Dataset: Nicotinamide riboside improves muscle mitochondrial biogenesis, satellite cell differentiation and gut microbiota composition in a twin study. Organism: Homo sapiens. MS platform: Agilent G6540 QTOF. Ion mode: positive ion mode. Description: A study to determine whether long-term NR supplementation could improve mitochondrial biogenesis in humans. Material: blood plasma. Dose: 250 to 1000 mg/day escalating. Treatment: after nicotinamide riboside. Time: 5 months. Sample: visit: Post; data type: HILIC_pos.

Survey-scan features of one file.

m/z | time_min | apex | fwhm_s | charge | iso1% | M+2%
476.306 | 0.71 | 3.1e3 | 2 | - | - | -
520.331 | 0.71 | 3.1e3 | 2 | - | - | -
388.254 | 0.71 | 2.8e3 | 2 | - | - | -
370.296 | 0.72 | 1.6e5 | 2 | 1 | 22 | -
1342.837 | 0.72 | 1.2e5 | 2 | 1 | 81 | 66
372.310 | 0.72 | 2.2e4 | 2 | 1 | 21 | 3
151.096 | 0.72 | 1.1e4 | 3 | 1 | 6 | -
750.543 | 0.72 | 1.0e4 | 3 | 1 | 52 | -
1316.818 | 0.72 | 9.6e3 | 2 | 1 | 75 | 43
1340.818 | 0.72 | 9.1e3 | 2 | 1 | 75 | -
316.212 | 0.72 | 8.7e3 | 2 | - | - | -
392.279 | 0.72 | 8.5e3 | 2 | - | - | -
394.295 | 0.72 | 6.9e3 | 2 | 1 | 27 | -
122.096 | 0.72 | 5.9e3 | 14 | - | - | -
752.555 | 0.72 | 5.5e3 | 4 | - | - | -
678.507 | 0.72 | 5.2e3 | 2 | 1 | 37 | -
358.295 | 0.72 | 4.9e3 | 2 | 1 | 25 | -
800.588 | 0.72 | 4.7e3 | 3 | - | - | -
1314.802 | 0.72 | 3.3e3 | 2 | - | - | -
1508.106 | 0.72 | 2.4e3 | 2 | - | - | -
820.604 | 0.72 | 2.3e3 | 6 | 1 | 53 | -
585.273 | 0.73 | 4.1e5 | 2 | 1 | 35 | 7
368.280 | 0.73 | 5.1e4 | 2 | 1 | 22 | -
1368.850 | 0.73 | 4.8e4 | 2 | 1 | 70 | 59
1366.835 | 0.73 | 3.1e4 | 2 | 1 | 85 | -
583.255 | 0.73 | 1.4e4 | 2 | 1 | 52 | -
184.170 | 0.73 | 1.2e4 | 2 | 1 | 11 | -
581.240 | 0.73 | 1.1e4 | 2 | 1 | 36 | -
1390.834 | 0.73 | 9.9e3 | 2 | 1 | 84 | 102
1394.863 | 0.73 | 9.7e3 | 2 | 1 | 68 | 64
114.091 | 0.73 | 7.1e3 | 9 | 1 | 10 | -
724.528 | 0.73 | 5.1e3 | 2 | 1 | 52 | -
793.571 | 0.73 | 5.0e3 | 4 | - | - | -
174.149 | 0.73 | 4.9e3 | 2 | - | - | -
168.123 | 0.73 | 4.1e3 | 2 | - | - | -
1364.818 | 0.73 | 3.6e3 | 2 | 1 | 85 | -
344.280 | 0.74 | 7.1e4 | 3 | 1 | 22 | -
356.280 | 0.74 | 1.1e4 | 3 | 1 | 23 | -
790.544 | 0.74 | 9.2e3 | 3 | 1 | 46 | -
568.296 | 0.74 | 2.9e3 | 9 | - | - | -
414.336 | 0.74 | 2.8e3 | 2 | - | - | -
726.541 | 0.74 | 2.7e3 | 3 | 1 | 38 | -
1548.106 | 0.74 | 2.6e3 | 2 | 1 | 89 | -
599.390 | 0.74 | 2.5e3 | 3 | - | - | -
802.595 | 0.74 | 2.4e3 | 3 | - | - | -
764.524 | 0.75 | 4.2e4 | 2 | 1 | 44 | -
766.546 | 0.75 | 1.9e4 | 2 | 1 | 41 | -
366.265 | 0.75 | 9.9e3 | 3 | 1 | 22 | -
330.264 | 0.75 | 5.9e3 | 4 | - | - | -
1522.091 | 0.75 | 3.6e3 | 2 | 1 | 91 | -
136.112 | 0.75 | 3.4e3 | 15 | - | - | -
342.265 | 0.76 | 1.4e5 | 2 | 1 | 21 | -
740.523 | 0.76 | 1.7e4 | 3 | 1 | 52 | -
774.575 | 0.76 | 1.3e4 | 4 | 1 | 45 | 86
138.128 | 0.76 | 5.4e3 | 3 | - | - | -
796.527 | 0.76 | 3.4e3 | 8 | - | - | -
748.550 | 0.77 | 4.9e3 | 2 | 1 | 38 | -
738.509 | 0.77 | 2.3e3 | 3 | 1 | 51 | -
340.257 | 0.78 | 1.6e4 | 4 | - | - | -
716.523 | 0.79 | 7.5e3 | 3 | 1 | 40 | -
599.250 | 0.79 | 3.3e3 | 7 | 1 | 52 | -
616.252 | 0.82 | 4.4e3 | 7 | - | - | -
617.258 | 0.82 | 3.2e3 | 8 | 1 | 32 | -
350.233 | 0.82 | 3.2e3 | 4 | - | - | -
284.295 | 0.82 | 3.0e3 | 19 | 1 | 28 | -
156.139 | 0.82 | 2.5e3 | 6 | - | - | -
468.389 | 0.82 | 2.4e3 | 49 | - | - | -
316.249 | 0.83 | 2.0e5 | 4 | 1 | 16 | 2
153.066 | 0.83 | 7.6e4 | 4 | 1 | 8 | 1
328.248 | 0.83 | 3.1e4 | 4 | 1 | 20 | -
130.159 | 0.83 | 3.3e3 | 12 | - | - | -
140.143 | 0.84 | 1.3e4 | 4 | 1 | 16 | -
86.060 | 0.84 | 3.0e3 | 2 | - | - | -
424.362 | 0.84 | 2.9e3 | 44 | 1 | 33 | -
144.982 | 0.85 | 7.7e3 | 15 | - | - | -
136.039 | 0.85 | 5.8e3 | 2 | - | - | -
338.233 | 0.85 | 4.8e3 | 4 | 1 | 27 | -
146.980 | 0.85 | 4.3e3 | 15 | - | - | -
103.955 | 0.85 | 2.7e3 | 15 | - | - | -
663.454 | 0.85 | 2.5e3 | 19 | 1 | 57 | -
314.233 | 0.86 | 8.0e4 | 3 | 1 | 17 | -
174.149 | 0.86 | 5.3e4 | 2 | 1 | 11 | -
284.170 | 0.86 | 1.6e4 | 2 | - | - | -
267.144 | 0.86 | 8.3e3 | 2 | 1 | 14 | -
183.113 | 0.86 | 4.5e3 | 2 | - | - | -
228.196 | 0.86 | 3.3e3 | 18 | - | - | -
223.117 | 0.86 | 2.4e3 | 2 | - | - | -
190.144 | 0.87 | 4.5e3 | 3 | - | - | -
198.128 | 0.87 | 3.3e3 | 37 | - | - | -
172.133 | 0.87 | 2.8e3 | 3 | - | - | -
124.112 | 0.88 | 4.7e3 | 3 | - | - | -
158.154 | 0.88 | 3.3e3 | 18 | - | - | -
601.264 | 0.88 | 2.7e3 | 6 | 1 | 34 | -
184.170 | 0.89 | 5.8e4 | 3 | 1 | 11 | -
442.353 | 0.89 | 1.0e4 | 3 | 1 | 31 | -
339.345 | 0.89 | 3.3e3 | 34 | - | - | -
146.081 | 0.90 | 3.8e4 | 3 | 1 | 7 | -
312.217 | 0.90 | 1.6e4 | 3 | 1 | 20 | -
160.097 | 0.90 | 5.9e3 | 3 | 1 | 16 | -
303.220 | 0.90 | 4.6e3 | 2 | - | - | -
190.119 | 0.90 | 4.2e3 | 2 | - | - | -
125.107 | 0.90 | 2.6e3 | 30 | - | - | -
805.621 | 0.91 | 8.4e3 | 5 | 1 | 53 | -
438.379 | 0.91 | 4.7e3 | 155 | - | - | -
156.138 | 0.91 | 4.0e3 | 3 | - | - | -
811.669 | 0.92 | 5.5e4 | 6 | 1 | 50 | -
813.683 | 0.92 | 2.6e4 | 6 | 1 | 52 | 13
809.652 | 0.92 | 1.6e4 | 5 | 1 | 48 | -
300.216 | 0.92 | 1.5e4 | 3 | 1 | 18 | -
807.635 | 0.92 | 8.6e3 | 6 | 1 | 52 | -
456.333 | 0.92 | 3.2e3 | 3 | - | - | -
803.605 | 0.92 | 3.1e3 | 5 | 1 | 58 | -
440.339 | 0.92 | 2.6e3 | 4 | 1 | 42 | -
785.652 | 0.93 | 2.6e4 | 5 | 1 | 45 | 20
453.344 | 0.93 | 1.3e4 | 3 | 1 | 30 | 6
799.668 | 0.93 | 6.0e3 | 5 | 1 | 50 | 19
416.336 | 0.93 | 4.4e3 | 4 | 1 | 24 | -
797.651 | 0.93 | 3.2e3 | 5 | 1 | 68 | -
358.259 | 0.93 | 3.2e3 | 4 | 1 | 35 | -
129.102 | 0.93 | 2.9e3 | 3 | - | - | -
288.218 | 0.94 | 1.6e5 | 3 | 1 | 16 | 2
783.636 | 0.94 | 1.1e4 | 5 | - | - | -
414.321 | 0.94 | 1.1e4 | 3 | 1 | 28 | -
781.621 | 0.94 | 5.4e3 | 6 | - | - | -
184.063 | 0.94 | 4.2e3 | 2 | - | - | -
512.415 | 0.94 | 2.4e3 | 155 | - | - | -
310.202 | 0.95 | 4.8e4 | 4 | 1 | 21 | -
922.010 | 0.95 | 8.8e3 | 18 | 1 | 23 | -
759.629 | 0.95 | 7.8e3 | 5 | - | - | -
276.198 | 0.95 | 5.4e3 | 4 | 1 | 18 | -
190.144 | 0.95 | 5.0e3 | 3 | - | - | -
779.605 | 0.95 | 3.8e3 | 6 | 1 | 51 | -
757.621 | 0.96 | 1.9e4 | 5 | - | - | -
150.058 | 0.96 | 1.9e4 | 2 | 1 | 7 | -
86.060 | 0.96 | 6.2e3 | 2 | - | - | -
121.051 | 0.96 | 5.9e3 | 15 | 1 | 12 | -
755.605 | 0.97 | 6.5e3 | 5 | 1 | 50 | -
412.306 | 0.97 | 5.6e3 | 3 | 1 | 30 | -
394.353 | 0.97 | 4.0e3 | 154 | - | - | -
202.181 | 0.97 | 3.2e3 | 3 | - | - | -
116.107 | 0.97 | 2.8e3 | 2 | - | - | -
677.559 | 0.97 | 2.6e3 | 5 | 1 | 38 | -
274.184 | 0.98 | 1.1e4 | 3 | 1 | 16 | -
666.333 | 0.98 | 1.0e4 | 4 | 1 | 36 | 24
330.228 | 0.98 | 2.8e3 | 3 | - | - | -
753.589 | 0.98 | 2.5e3 | 6 | 1 | 74 | -
729.591 | 0.99 | 8.2e4 | 5 | 1 | 41 | -
731.604 | 0.99 | 3.0e4 | 5 | 1 | 37 | 9
727.574 | 0.99 | 1.4e4 | 5 | 1 | 48 | -
338.342 | 0.99 | 1.1e4 | 34 | - | - | -
388.305 | 1.00 | 1.1e4 | 3 | 1 | 26 | -
343.295 | 1.00 | 4.5e3 | 4 | 1 | 30 | -
386.290 | 1.01 | 2.1e4 | 4 | 1 | 22 | -
717.589 | 1.01 | 5.5e3 | 5 | 1 | 44 | 15
715.574 | 1.01 | 4.3e3 | 5 | 1 | 43 | -
725.557 | 1.01 | 4.0e3 | 6 | 1 | 49 | -
703.576 | 1.02 | 2.9e5 | 6 | 1 | 39 | 9
741.530 | 1.02 | 2.4e3 | 7 | 1 | 56 | -
384.275 | 1.03 | 3.4e3 | 4 | 1 | 28 | -
1404.124 | 1.04 | 2.4e3 | 4 | 1 | 78 | 104
286.201 | 1.05 | 8.8e4 | 4 | 1 | 17 | -
61.039 | 1.05 | 2.7e4 | 3 | - | - | -
121.072 | 1.05 | 5.3e3 | 2 | - | - | -
701.560 | 1.06 | 1.6e5 | 6 | 1 | 42 | -
184.073 | 1.06 | 4.6e3 | 9 | - | - | -
180.065 | 1.06 | 2.8e3 | 3 | - | - | -
689.559 | 1.07 | 2.1e4 | 6 | 1 | 44 | 10
675.544 | 1.08 | 8.2e4 | 4 | 1 | 39 | 8
687.543 | 1.08 | 2.3e3 | 5 | 1 | 54 | -
673.528 | 1.09 | 2.5e4 | 4 | 1 | 43 | -
142.123 | 1.11 | 3.5e3 | 5 | - | - | -
566.427 | 1.11 | 3.4e3 | 4 | 1 | 32 | -
661.527 | 1.11 | 3.0e3 | 4 | 1 | 42 | 12
360.274 | 1.12 | 1.6e4 | 3 | 1 | 18 | 3
220.119 | 1.12 | 8.5e3 | 2 | - | - | -
647.512 | 1.12 | 8.0e3 | 5 | 1 | 40 | 12
358.259 | 1.13 | 1.0e4 | 3 | 1 | 22 | -
120.065 | 1.13 | 3.2e3 | 4 | - | - | -
139.050 | 1.15 | 7.6e3 | 3 | 1 | 9 | -
284.187 | 1.15 | 2.8e3 | 5 | - | - | -
452.394 | 1.15 | 2.6e3 | 155 | - | - | -
272.186 | 1.15 | 2.5e3 | 4 | 1 | 20 | -
260.186 | 1.17 | 3.7e4 | 3 | 1 | 16 | 2
192.160 | 1.17 | 2.1e4 | 3 | 1 | 8 | -
146.980 | 1.17 | 3.7e3 | 16 | - | - | -
508.375 | 1.17 | 2.7e3 | 4 | 1 | 25 | -
550.385 | 1.18 | 3.7e3 | 4 | 1 | 29 | -
302.197 | 1.18 | 3.0e3 | 3 | 1 | 22 | -
568.339 | 1.19 | 9.6e3 | 4 | 1 | 36 | 29
506.360 | 1.19 | 6.2e3 | 4 | 1 | 31 | -
144.982 | 1.20 | 7.4e3 | 17 | - | - | -
544.340 | 1.21 | 4.2e4 | 4 | 1 | 32 | -
548.369 | 1.21 | 5.4e3 | 4 | 1 | 32 | -
524.371 | 1.22 | 1.9e5 | 4 | 1 | 26 | 4
546.355 | 1.22 | 3.6e4 | 4 | 1 | 30 | -
408.368 | 1.22 | 2.4e3 | 44 | - | - | -
1047.734 | 1.23 | 2.5e3 | 3 | 1 | 51 | -
522.356 | 1.24 | 2.2e5 | 4 | 1 | 25 | -
480.345 | 1.24 | 4.8e4 | 4 | 1 | 27 | 5
1045.719 | 1.24 | 3.7e3 | 3 | 1 | 58 | -
